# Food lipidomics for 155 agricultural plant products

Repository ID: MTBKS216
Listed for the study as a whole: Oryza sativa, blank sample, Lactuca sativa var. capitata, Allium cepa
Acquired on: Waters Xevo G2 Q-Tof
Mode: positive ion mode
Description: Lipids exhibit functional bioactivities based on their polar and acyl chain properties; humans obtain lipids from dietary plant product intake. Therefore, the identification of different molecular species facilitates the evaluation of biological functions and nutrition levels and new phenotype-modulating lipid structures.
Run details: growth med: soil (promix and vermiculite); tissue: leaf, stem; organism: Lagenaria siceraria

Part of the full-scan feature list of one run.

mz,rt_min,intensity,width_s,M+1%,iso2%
188.9596,12.93,7.4e2,3,-,-
691.5022,12.93,3.3e2,1,-,-
710.4703,12.94,6.6e2,4,-,-
169.1370,12.94,4.1e2,4,-,-
129.0999,12.94,3.4e2,4,-,-
188.9548,12.94,8.7e2,2,-,-
689.4887,12.94,5.1e2,7,-,-
207.1564,12.94,4.4e2,2,-,-
200.0609,12.96,5.2e2,2,-,-
690.5046,12.96,8.0e2,7,-,-
188.9600,12.97,6.1e2,1,-,-
169.1295,12.97,5.1e2,1,-,-
391.2771,12.98,3.9e2,2,-,-
183.1455,12.98,3.6e2,3,-,-
190.9560,12.98,7.5e2,14,-,-
792.5558,12.98,5.5e2,1,-,-
118.0857,12.99,3.2e2,10,-,-
151.1218,13.00,3.3e2,1,-,-
147.9308,13.00,1.3e3,8,-,-
186.0444,13.00,4.0e2,6,-,-
144.9807,13.02,5.9e2,3,-,-
151.1180,13.02,3.3e2,3,-,-
170.1284,13.03,5.8e2,7,-,-
128.1054,13.05,4.5e2,7,-,-
714.5067,13.05,3.4e2,2,-,-
688.4950,13.05,6.0e2,2,-,-
188.9574,13.06,7.1e2,5,-,-
169.1335,13.08,4.9e2,6,-,-
188.9599,13.08,8.2e2,4,-,-
219.0874,13.08,4.0e2,2,-,-
111.0898,13.10,5.3e2,2,-,-
251.1816,13.10,3.3e2,3,-,-
712.5008,13.10,4.3e2,1,-,-
186.0419,13.11,3.8e2,2,-,-
149.9328,13.12,7.1e2,3,-,-
207.1611,13.13,6.1e2,2,-,-
200.0623,13.13,3.2e2,2,-,-
125.1039,13.14,4.0e2,1,-,-
712.4872,13.14,3.5e2,1,-,-
688.4815,13.15,5.9e2,4,-,-
149.9315,13.16,6.2e2,4,-,-
147.9318,13.17,6.9e2,3,-,-
149.9284,13.17,8.9e2,5,-,-
188.9573,13.17,7.2e2,3,-,-
198.1019,13.17,3.4e2,2,-,-
200.0539,13.17,3.4e2,2,-,-
122.0703,13.17,3.2e2,2,-,-
171.1488,13.18,8.2e2,2,-,-
146.9824,13.19,6.0e2,1,-,-
190.9574,13.19,1.1e3,4,-,-
169.1273,13.20,4.2e2,1,-,-
170.1269,13.21,7.1e2,8,-,-
792.5571,13.22,7.8e2,4,-,-
149.9354,13.23,4.0e2,2,-,-
183.1481,13.23,3.5e2,2,-,-
169.1344,13.23,3.2e2,2,-,-
170.1309,13.24,6.5e2,2,-,-
188.9585,13.25,5.8e2,3,-,-
114.0890,13.26,3.6e2,7,-,-
169.1324,13.28,4.9e2,4,-,-
792.5644,13.30,3.6e2,1,-,-
171.1455,13.30,6.7e2,8,-,-
188.9553,13.31,9.0e2,4,-,-
171.1296,13.31,3.7e2,1,-,-
146.9796,13.33,1.4e3,6,-,-
129.1035,13.33,3.7e2,4,-,-
188.9587,13.34,6.6e2,3,-,-
169.1297,13.35,3.6e2,2,-,-
125.0675,13.37,3.9e2,2,-,-
147.9242,13.37,9.1e2,2,-,-
169.1331,13.38,5.4e2,2,-,-
170.1289,13.40,6.4e2,18,-,-
111.0906,13.42,3.3e2,3,-,-
103.9551,13.43,4.3e2,3,-,-
688.4949,13.43,3.1e2,4,-,-
169.1284,13.44,4.7e2,3,-,-
125.1019,13.44,3.2e2,2,-,-
188.9576,13.45,7.4e2,9,-,-
190.9563,13.45,6.5e2,5,-,-
167.1005,13.45,3.5e2,2,-,-
190.9518,13.48,3.3e2,3,-,-
155.1109,13.49,4.1e2,2,-,-
170.1259,13.49,4.1e2,2,-,-
171.1468,13.49,7.5e2,3,-,-
128.1041,13.50,3.8e2,3,-,-
111.0877,13.52,3.7e2,2,-,-
170.1238,13.54,5.2e2,2,-,-
171.1493,13.55,7.4e2,10,12,-
190.9575,13.55,5.9e2,7,-,-
169.1316,13.55,3.4e2,3,-,-
103.9560,13.58,4.0e2,3,-,-
155.1035,13.60,3.6e2,1,-,-
139.0441,13.60,3.2e2,2,-,-
147.9307,13.61,1.1e3,2,-,-
170.1307,13.62,5.4e2,2,-,-
169.1243,13.63,4.3e2,3,-,-
169.1332,13.64,6.0e2,3,-,-
128.1052,13.66,3.5e2,2,-,-
170.1262,13.66,5.5e2,3,-,-
147.9282,13.67,8.6e2,2,-,-
